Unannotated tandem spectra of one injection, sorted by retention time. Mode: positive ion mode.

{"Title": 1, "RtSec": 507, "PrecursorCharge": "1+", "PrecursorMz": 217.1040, "mz": [126.145, 145.043, 155.175, 157.145, 171.075, 173.127, 174.052, 185.050, 186.976, 188.022, 189.051, 198.202, 199.057, 202.152], "height": [6, 16, 11, 4, 10, 17, 5, 36, 43, 5, 49, 73, 100, 4]}

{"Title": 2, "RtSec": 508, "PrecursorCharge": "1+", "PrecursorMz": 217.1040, "mz": [126.160, 145.083, 155.048, 159.154, 161.092, 171.055, 173.088, 174.138, 175.174, 185.085, 187.057, 187.877, 189.067, 198.186, 199.070], "height": [6, 12, 11, 4, 6, 11, 16, 6, 5, 34, 44, 5, 44, 67, 100]}

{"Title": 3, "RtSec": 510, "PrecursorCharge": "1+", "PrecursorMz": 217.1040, "mz": [145.031, 147.149, 155.151, 159.076, 161.201, 171.069, 173.081, 175.088, 185.067, 187.012, 189.099, 198.209, 199.086], "height": [9, 4, 11, 4, 5, 10, 15, 7, 27, 45, 47, 59, 100]}

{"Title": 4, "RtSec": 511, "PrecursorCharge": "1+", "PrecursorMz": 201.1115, "mz": [111.071, 129.066, 147.120, 155.050, 169.024, 170.983, 183.095], "height": [26, 91, 7, 22, 6, 10, 100]}

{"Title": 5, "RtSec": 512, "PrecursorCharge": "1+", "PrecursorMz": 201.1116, "mz": [101.123, 111.107, 129.072, 147.145, 155.062, 169.059, 171.053, 183.117], "height": [5, 29, 100, 8, 23, 8, 9, 98]}

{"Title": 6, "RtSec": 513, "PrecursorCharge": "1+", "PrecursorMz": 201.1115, "mz": [111.087, 129.087, 147.082, 155.040, 169.029, 170.997, 183.088], "height": [29, 87, 6, 22, 6, 8, 100]}

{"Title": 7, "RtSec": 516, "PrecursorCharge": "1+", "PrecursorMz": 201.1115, "mz": [111.093, 129.061, 147.101, 155.006, 169.006, 171.044, 183.083], "height": [27, 93, 7, 18, 6, 8, 100]}

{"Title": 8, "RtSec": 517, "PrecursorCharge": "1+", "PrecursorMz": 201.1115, "mz": [101.093, 111.086, 129.089, 147.171, 155.032, 169.024, 170.973, 183.099], "height": [4, 27, 90, 8, 19, 7, 9, 100]}

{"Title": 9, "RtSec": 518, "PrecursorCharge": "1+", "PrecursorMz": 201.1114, "mz": [101.055, 111.073, 129.073, 147.060, 155.041, 169.036, 171.024, 183.114], "height": [5, 27, 95, 8, 18, 8, 7, 100]}

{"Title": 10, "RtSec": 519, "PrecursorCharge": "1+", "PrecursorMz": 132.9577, "mz": [88.074, 88.991, 97.078, 101.071], "height": [9, 100, 5, 78]}

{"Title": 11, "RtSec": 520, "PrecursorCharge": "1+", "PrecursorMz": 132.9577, "mz": [88.077, 89.007, 97.123, 101.047, 105.090, 115.136], "height": [10, 100, 4, 72, 15, 6]}

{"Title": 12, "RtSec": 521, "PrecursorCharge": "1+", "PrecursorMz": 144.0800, "mz": [84.070, 98.068, 99.093, 101.073, 111.112, 112.104, 115.132, 116.135, 126.080, 127.090], "height": [33, 54, 14, 17, 13, 100, 6, 20, 49, 36]}

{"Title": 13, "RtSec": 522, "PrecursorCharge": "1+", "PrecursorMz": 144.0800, "mz": [101.069, 112.094, 115.072, 126.105, 127.069], "height": [12, 41, 5, 27, 100]}

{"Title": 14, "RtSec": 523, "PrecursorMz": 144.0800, "mz": [85.097, 98.106, 99.106, 107.097, 116.131, 126.169, 127.107], "height": [5, 43, 32, 5, 21, 33, 100]}

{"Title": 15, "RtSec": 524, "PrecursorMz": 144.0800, "mz": [99.075, 111.132, 115.112, 126.166, 127.051, 128.028], "height": [24, 7, 4, 7, 100, 6]}

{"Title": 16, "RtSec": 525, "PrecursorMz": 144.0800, "mz": [85.093, 101.024, 102.089, 109.122, 127.166], "height": [10, 6, 5, 5, 100]}

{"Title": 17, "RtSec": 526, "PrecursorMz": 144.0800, "mz": [98.130, 100.113, 101.138, 112.121, 117.071, 127.100], "height": [22, 6, 8, 23, 20, 100]}

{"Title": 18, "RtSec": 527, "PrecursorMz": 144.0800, "mz": [99.118, 101.110, 103.129, 116.151, 127.108, 128.155], "height": [36, 7, 4, 8, 100, 5]}

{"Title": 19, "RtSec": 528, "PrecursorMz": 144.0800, "mz": [84.117, 85.065, 88.068, 99.061, 101.012, 112.111, 117.149, 126.136, 127.013, 128.085], "height": [5, 5, 6, 15, 5, 21, 20, 5, 100, 4]}

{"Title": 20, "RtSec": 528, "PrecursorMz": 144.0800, "mz": [84.071, 99.026, 101.051, 102.057, 112.060, 116.097, 117.025, 126.102, 127.017], "height": [13, 34, 5, 5, 22, 16, 28, 13, 100]}

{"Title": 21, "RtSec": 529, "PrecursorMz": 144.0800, "mz": [111.129, 112.084, 117.108, 126.130, 127.059, 127.988], "height": [9, 27, 34, 5, 100, 10]}

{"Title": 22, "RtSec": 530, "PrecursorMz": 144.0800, "mz": [88.121, 99.067, 112.095, 126.087, 127.137], "height": [5, 14, 30, 7, 100]}

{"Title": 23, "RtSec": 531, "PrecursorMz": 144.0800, "mz": [84.064, 98.095, 99.120, 101.041, 112.133, 117.029, 127.093], "height": [9, 18, 44, 7, 33, 13, 100]}

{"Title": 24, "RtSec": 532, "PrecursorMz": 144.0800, "mz": [85.110, 99.056, 112.127, 116.071, 127.071], "height": [4, 25, 30, 8, 100]}

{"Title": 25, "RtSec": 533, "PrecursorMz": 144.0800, "mz": [84.111, 85.043, 98.133, 99.124, 101.106, 102.098, 116.150, 117.095, 126.101, 127.034], "height": [11, 6, 16, 26, 5, 5, 4, 14, 16, 100]}

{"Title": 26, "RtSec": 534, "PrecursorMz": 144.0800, "mz": [99.033, 101.109, 112.035, 117.132, 126.100, 127.057], "height": [30, 5, 31, 12, 17, 100]}

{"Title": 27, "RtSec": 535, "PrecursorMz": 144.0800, "mz": [85.071, 98.088, 112.150, 126.112, 127.079], "height": [7, 20, 27, 13, 100]}

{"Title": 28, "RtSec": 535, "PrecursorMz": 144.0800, "mz": [98.054, 99.069, 112.067, 116.135, 117.077, 126.064, 127.017], "height": [14, 33, 26, 7, 9, 7, 100]}

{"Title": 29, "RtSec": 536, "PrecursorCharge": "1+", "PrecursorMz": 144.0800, "mz": [99.069, 101.117, 111.032, 112.069, 116.119, 117.131, 127.072], "height": [30, 6, 4, 30, 10, 13, 100]}

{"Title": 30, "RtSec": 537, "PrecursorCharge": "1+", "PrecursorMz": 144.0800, "mz": [84.106, 98.120, 99.065, 101.055, 102.054, 112.127, 116.152, 117.113, 126.083, 127.102], "height": [21, 29, 35, 6, 7, 53, 11, 6, 15, 100]}

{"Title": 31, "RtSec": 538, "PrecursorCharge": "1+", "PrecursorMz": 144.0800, "mz": [84.111, 85.044, 98.132, 99.115, 112.104, 116.092, 126.096, 127.066], "height": [17, 6, 26, 30, 35, 9, 15, 100]}

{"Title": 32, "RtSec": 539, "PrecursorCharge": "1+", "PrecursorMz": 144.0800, "mz": [88.120, 99.069, 126.112, 127.064], "height": [5, 27, 9, 100]}

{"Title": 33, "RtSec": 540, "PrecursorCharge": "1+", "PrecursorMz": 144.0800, "mz": [85.101, 99.109, 101.082, 116.126, 117.084, 126.167, 127.044], "height": [4, 36, 5, 8, 4, 9, 100]}

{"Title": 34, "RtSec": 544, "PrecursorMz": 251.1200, "mz": [190.993, 204.936, 207.032, 219.000, 222.954, 233.161], "height": [7, 10, 5, 22, 100, 10]}

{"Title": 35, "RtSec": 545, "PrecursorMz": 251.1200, "mz": [191.030, 204.989, 207.093, 219.000, 222.984, 233.127], "height": [5, 9, 5, 22, 100, 12]}

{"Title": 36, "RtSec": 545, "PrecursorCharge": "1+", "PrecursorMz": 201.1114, "mz": [111.059, 129.054, 147.129, 155.117, 169.034, 173.073, 183.086], "height": [26, 93, 7, 7, 10, 5, 100]}

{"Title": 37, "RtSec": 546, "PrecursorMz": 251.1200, "mz": [190.982, 205.006, 207.120, 219.001, 223.048, 233.133], "height": [5, 8, 5, 21, 100, 11]}

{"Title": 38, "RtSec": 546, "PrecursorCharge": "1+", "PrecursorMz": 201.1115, "mz": [111.065, 129.073, 147.047, 155.064, 157.130, 169.065, 171.006, 173.056, 183.093], "height": [27, 89, 6, 7, 4, 9, 5, 4, 100]}

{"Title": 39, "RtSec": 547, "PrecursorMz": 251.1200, "mz": [190.980, 205.026, 207.023, 219.015, 223.014, 233.137], "height": [6, 7, 7, 20, 100, 13]}

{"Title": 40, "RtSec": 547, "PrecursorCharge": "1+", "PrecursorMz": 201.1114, "mz": [111.088, 129.048, 147.094, 155.012, 169.012, 170.996, 173.108, 183.049], "height": [25, 90, 6, 6, 8, 4, 5, 100]}

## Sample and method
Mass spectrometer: LTQ Orbitrap Velos (Thermo Scientific)
Preparation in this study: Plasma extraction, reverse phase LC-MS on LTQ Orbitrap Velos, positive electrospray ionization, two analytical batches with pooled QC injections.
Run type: pooled QC
Study: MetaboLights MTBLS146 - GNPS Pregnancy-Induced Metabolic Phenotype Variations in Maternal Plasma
